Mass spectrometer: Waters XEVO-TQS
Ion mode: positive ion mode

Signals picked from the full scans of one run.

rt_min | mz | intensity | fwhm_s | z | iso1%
0.63 | 281.173 | 1.1e8 | 9 | - | -
0.63 | 281.045 | 1.0e8 | 9 | - | -
0.63 | 280.917 | 9.7e7 | 9 | - | -
0.63 | 281.301 | 9.1e7 | 9 | - | -
0.63 | 281.237 | 9.0e7 | 9 | - | -
0.63 | 280.789 | 8.6e7 | 9 | - | -
0.63 | 280.725 | 8.3e7 | 9 | - | -
0.69 | 473.730 | 1.3e8 | 19 | - | -
0.69 | 473.794 | 1.3e8 | 19 | - | -
0.69 | 473.858 | 1.3e8 | 19 | - | -
0.69 | 473.922 | 1.3e8 | 19 | - | -
0.69 | 473.986 | 1.3e8 | 19 | - | -
0.69 | 474.114 | 1.3e8 | 19 | - | -
0.69 | 474.050 | 1.3e8 | 19 | - | -
0.69 | 474.178 | 1.3e8 | 19 | - | -
0.69 | 474.242 | 1.3e8 | 19 | - | -
0.69 | 474.306 | 1.3e8 | 19 | - | -
0.69 | 472.514 | 1.2e8 | 13 | - | -
0.69 | 685.347 | 4.1e7 | 22 | - | -
0.69 | 685.027 | 4.1e7 | 35 | - | -
0.69 | 685.091 | 4.0e7 | 35 | - | -
0.69 | 685.283 | 3.9e7 | 19 | - | -
0.69 | 685.411 | 3.8e7 | 19 | - | -
0.69 | 685.219 | 3.7e7 | 38 | - | -
0.69 | 685.155 | 3.5e7 | 38 | - | -
0.69 | 684.963 | 3.5e7 | 38 | - | -
0.74 | 474.434 | 1.3e8 | 19 | - | -
0.74 | 474.370 | 1.3e8 | 19 | - | -
0.74 | 474.498 | 1.3e8 | 19 | - | -
0.74 | 474.562 | 1.2e8 | 16 | - | -
0.74 | 474.626 | 9.1e7 | 13 | - | -
0.74 | 474.690 | 7.2e7 | 13 | - | -
0.74 | 475.138 | 6.8e7 | 16 | - | -
0.74 | 474.754 | 6.7e7 | 13 | - | -
0.74 | 474.946 | 6.4e7 | 13 | - | -
0.74 | 474.818 | 6.4e7 | 13 | - | -
0.74 | 474.882 | 6.4e7 | 13 | - | -
0.74 | 475.074 | 6.2e7 | 16 | - | -
0.74 | 475.010 | 6.0e7 | 16 | - | -
0.74 | 475.330 | 5.8e7 | 16 | - | -
0.74 | 475.202 | 5.7e7 | 13 | - | -
0.74 | 475.266 | 5.5e7 | 16 | - | -
0.74 | 475.394 | 4.9e7 | 16 | - | -
0.90 | 751.082 | 2.4e7 | 16 | - | -
0.90 | 751.210 | 2.0e7 | 16 | - | -
0.95 | 192.059 | 1.3e8 | 13 | - | -
0.95 | 192.123 | 1.3e8 | 13 | - | -
0.95 | 191.995 | 1.3e8 | 13 | - | -
0.95 | 192.187 | 1.2e8 | 13 | - | -
0.95 | 192.251 | 1.2e8 | 13 | - | -
0.95 | 192.315 | 1.2e8 | 13 | - | -
0.95 | 191.931 | 1.1e8 | 13 | - | -
0.95 | 192.379 | 1.1e8 | 13 | - | -
0.95 | 191.867 | 1.0e8 | 13 | - | -
0.95 | 191.803 | 1.0e8 | 13 | - | -
0.95 | 191.739 | 7.5e7 | 13 | - | -
0.95 | 610.009 | 7.0e7 | 13 | - | -
0.95 | 610.073 | 6.8e7 | 13 | - | -
0.95 | 609.817 | 6.6e7 | 13 | - | -
0.95 | 610.137 | 6.3e7 | 16 | - | -
0.95 | 609.753 | 6.2e7 | 16 | - | -
0.95 | 609.945 | 6.2e7 | 16 | - | -
0.95 | 609.881 | 6.1e7 | 13 | - | -
0.95 | 610.201 | 5.9e7 | 16 | - | -
0.95 | 609.689 | 5.7e7 | 16 | - | -
0.95 | 191.675 | 4.9e7 | 13 | - | -
0.95 | 610.329 | 4.9e7 | 19 | - | -
0.95 | 609.625 | 4.9e7 | 16 | - | -
0.95 | 683.874 | 4.5e7 | 13 | - | -
0.95 | 683.810 | 4.5e7 | 13 | - | -
0.95 | 684.066 | 4.4e7 | 13 | - | -
0.95 | 683.682 | 4.4e7 | 13 | - | -
0.95 | 684.002 | 4.4e7 | 19 | - | -
0.95 | 683.746 | 4.1e7 | 19 | - | -
0.95 | 609.497 | 4.1e7 | 19 | - | -
0.95 | 683.618 | 4.0e7 | 19 | - | -
0.95 | 684.130 | 4.0e7 | 19 | - | -
0.95 | 610.393 | 3.8e7 | 16 | - | -
0.95 | 683.554 | 3.8e7 | 16 | - | -
0.95 | 684.195 | 3.7e7 | 19 | - | -
0.95 | 684.258 | 3.6e7 | 16 | - | -
0.95 | 683.938 | 3.6e7 | 19 | - | -
0.95 | 684.514 | 3.5e7 | 13 | - | -
0.95 | 684.387 | 3.5e7 | 16 | - | -
0.95 | 684.899 | 3.4e7 | 38 | - | -
0.95 | 684.450 | 3.3e7 | 16 | - | -
0.95 | 684.706 | 3.2e7 | 19 | - | -
0.95 | 684.322 | 3.2e7 | 19 | - | -
0.95 | 683.490 | 3.2e7 | 19 | - | -
0.95 | 685.859 | 3.2e7 | 19 | - | -
0.95 | 684.771 | 3.1e7 | 22 | - | -
0.95 | 684.835 | 3.1e7 | 22 | - | -
0.95 | 685.987 | 3.0e7 | 22 | - | -
0.95 | 685.923 | 2.9e7 | 25 | - | -
0.95 | 686.051 | 2.9e7 | 22 | - | -
0.95 | 684.643 | 2.9e7 | 22 | - | -
0.95 | 684.579 | 2.8e7 | 16 | - | -
0.95 | 686.115 | 2.8e7 | 22 | - | -
0.95 | 685.475 | 2.8e7 | 22 | - | -
0.95 | 686.179 | 2.7e7 | 25 | - | -
0.95 | 685.795 | 2.6e7 | 25 | - | -
0.95 | 685.667 | 2.6e7 | 25 | - | -
0.95 | 757.867 | 2.6e7 | 19 | - | -
0.95 | 685.731 | 2.4e7 | 22 | - | -
0.95 | 750.890 | 2.3e7 | 16 | - | -
0.95 | 759.019 | 2.1e7 | 19 | - | -
0.95 | 758.891 | 2.0e7 | 22 | - | -
0.95 | 758.827 | 2.0e7 | 22 | - | -
0.95 | 759.083 | 1.8e7 | 22 | - | -
0.95 | 758.699 | 1.8e7 | 19 | - | -
1.00 | 549.263 | 8.5e7 | 9 | - | -
1.00 | 549.391 | 8.4e7 | 9 | - | -
1.00 | 549.327 | 8.4e7 | 9 | - | -
1.00 | 549.199 | 8.2e7 | 9 | - | -
1.00 | 549.135 | 8.1e7 | 9 | - | -
1.00 | 549.455 | 7.7e7 | 9 | - | -
1.00 | 549.007 | 7.6e7 | 9 | - | -
1.00 | 549.071 | 7.3e7 | 9 | - | -
1.00 | 549.583 | 7.2e7 | 9 | - | -
1.00 | 549.519 | 7.2e7 | 9 | - | -
1.00 | 548.943 | 6.8e7 | 9 | - | -
1.00 | 548.879 | 6.4e7 | 9 | - | -
1.00 | 549.647 | 5.4e7 | 13 | - | -
1.00 | 548.815 | 4.9e7 | 9 | - | -
1.00 | 549.711 | 4.4e7 | 13 | - | -
1.00 | 548.751 | 4.2e7 | 13 | - | -
1.00 | 549.775 | 3.7e7 | 13 | - | -
1.00 | 549.839 | 3.6e7 | 19 | - | -
1.00 | 550.352 | 3.6e7 | 13 | - | -
1.00 | 550.416 | 3.5e7 | 13 | - | -
1.00 | 550.287 | 3.5e7 | 19 | - | -
1.00 | 549.968 | 3.4e7 | 19 | - | -
1.00 | 550.224 | 3.2e7 | 19 | - | -
1.00 | 550.095 | 3.2e7 | 13 | - | -
1.00 | 549.903 | 3.2e7 | 13 | - | -
1.00 | 550.480 | 3.1e7 | 13 | - | -
1.00 | 550.031 | 3.1e7 | 19 | - | -
1.00 | 686.947 | 2.0e7 | 22 | - | -
1.05 | 514.506 | 1.3e8 | 373 | - | -
1.05 | 458.751 | 1.3e8 | 82 | - | -
1.05 | 457.855 | 1.3e8 | 89 | - | -
1.05 | 689.955 | 1.3e8 | 16 | - | -
1.05 | 458.815 | 1.3e8 | 79 | - | -
1.05 | 459.199 | 1.3e8 | 70 | - | -
1.05 | 459.263 | 1.3e8 | 79 | - | -
1.05 | 459.391 | 1.3e8 | 73 | - | -
1.05 | 458.879 | 1.3e8 | 70 | - | -
1.05 | 459.327 | 1.3e8 | 70 | - | -
1.05 | 459.455 | 1.3e8 | 70 | - | -
1.05 | 458.943 | 1.3e8 | 76 | - | -
1.05 | 459.135 | 1.2e8 | 70 | - | -
1.05 | 459.007 | 1.2e8 | 70 | - | -
1.05 | 457.791 | 1.2e8 | 79 | - | -
1.05 | 459.071 | 1.2e8 | 73 | - | -
1.05 | 513.801 | 1.2e8 | 22 | - | -
1.05 | 459.519 | 1.2e8 | 73 | - | -
1.05 | 459.583 | 1.2e8 | 70 | - | -
1.05 | 459.647 | 9.7e7 | 70 | - | -
1.05 | 487.173 | 9.7e7 | 63 | - | -
1.05 | 487.493 | 9.1e7 | 60 | - | -
1.05 | 459.711 | 7.9e7 | 70 | - | -
1.05 | 202.174 | 7.7e7 | 9 | - | -
1.05 | 201.982 | 7.3e7 | 9 | - | -
1.05 | 202.046 | 7.2e7 | 13 | - | -
1.05 | 202.302 | 6.9e7 | 9 | - | -
1.05 | 202.110 | 6.7e7 | 9 | - | -
1.05 | 202.238 | 6.5e7 | 9 | - | -
1.05 | 201.918 | 6.0e7 | 9 | - | -
1.05 | 457.727 | 5.8e7 | 73 | - | -
1.05 | 459.775 | 5.7e7 | 79 | - | -
1.05 | 513.737 | 4.5e7 | 54 | - | -
1.05 | 459.839 | 4.1e7 | 76 | - | -
1.05 | 460.223 | 2.7e7 | 79 | - | -
1.05 | 459.903 | 2.7e7 | 89 | - | -
1.05 | 460.287 | 2.6e7 | 70 | - | -
1.05 | 460.480 | 2.6e7 | 70 | - | -
1.05 | 459.967 | 2.4e7 | 85 | - | -
1.11 | 388.272 | 4.0e7 | 85 | - | -
1.11 | 388.080 | 4.0e7 | 85 | - | -
1.11 | 388.400 | 3.9e7 | 85 | - | -
1.11 | 388.144 | 3.8e7 | 85 | - | -
1.11 | 388.208 | 3.8e7 | 85 | - | -
1.11 | 388.016 | 3.8e7 | 85 | - | -
1.11 | 388.464 | 3.8e7 | 82 | - | -
1.11 | 387.952 | 3.1e7 | 85 | - | -
1.11 | 387.888 | 3.0e7 | 70 | - | -
1.11 | 326.433 | 2.5e7 | 57 | - | -
1.11 | 326.177 | 2.1e7 | 57 | - | -
1.11 | 401.907 | 1.5e7 | 85 | - | -
1.11 | 325.857 | 1.3e7 | 47 | - | -
1.11 | 158.191 | 1.3e7 | 54 | - | -
1.16 | 361.706 | 1.3e8 | 221 | - | -
1.16 | 361.770 | 1.1e8 | 180 | - | -
1.16 | 361.898 | 7.9e7 | 171 | - | -
1.16 | 362.218 | 7.8e7 | 174 | - | -
1.16 | 362.154 | 7.6e7 | 174 | - | -
1.16 | 362.410 | 7.6e7 | 180 | - | -
1.16 | 362.090 | 7.2e7 | 180 | - | -
1.16 | 362.474 | 7.0e7 | 177 | - | -
1.16 | 361.962 | 7.0e7 | 199 | - | -
